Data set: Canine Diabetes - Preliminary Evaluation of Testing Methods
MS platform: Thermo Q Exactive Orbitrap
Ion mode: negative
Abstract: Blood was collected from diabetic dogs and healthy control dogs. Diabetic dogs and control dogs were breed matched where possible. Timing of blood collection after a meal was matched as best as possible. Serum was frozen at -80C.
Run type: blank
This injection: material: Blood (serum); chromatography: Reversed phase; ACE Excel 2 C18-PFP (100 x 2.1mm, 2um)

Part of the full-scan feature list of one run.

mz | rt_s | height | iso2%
90.980 | 181 | 3.1e4 | -
157.979 | 182 | 3.3e4 | -
418.903 | 183 | 1.8e5 | -
89.011 | 183 | 1.8e5 | -
216.930 | 183 | 1.3e5 | -
178.958 | 183 | 7.7e4 | -
90.980 | 183 | 3.2e4 | -
89.075 | 184 | 6.8e4 | -
111.973 | 184 | 3.6e4 | -
238.091 | 184 | 3.6e4 | -
88.901 | 185 | 5.2e4 | -
92.007 | 186 | 2.0e5 | -
89.075 | 189 | 9.0e4 | -
88.901 | 189 | 3.5e4 | -
88.899 | 189 | 8.4e4 | -
117.019 | 189 | 3.2e4 | -
94.924 | 190 | 3.2e4 | -
313.946 | 190 | 3.1e4 | -
92.007 | 191 | 1.8e5 | -
88.966 | 192 | 2.4e5 | -
89.075 | 193 | 7.2e4 | -
88.899 | 193 | 5.4e4 | -
88.901 | 193 | 3.5e4 | -
92.007 | 193 | 1.9e5 | -
88.901 | 196 | 3.7e4 | -
88.965 | 197 | 2.5e5 | -
92.007 | 198 | 2.0e5 | -
90.981 | 198 | 3.1e4 | -
89.075 | 200 | 8.2e4 | -
88.899 | 200 | 8.2e4 | -
89.077 | 200 | 4.6e4 | -
91.026 | 200 | 3.3e4 | -
94.925 | 202 | 3.1e4 | -
92.007 | 203 | 2.1e5 | -
186.087 | 203 | 2.8e5 | -
84.990 | 203 | 1.9e5 | -
254.074 | 203 | 9.7e4 | -
316.044 | 203 | 3.5e4 | -
180.067 | 204 | 3.1e4 | -
150.963 | 204 | 8.6e4 | -
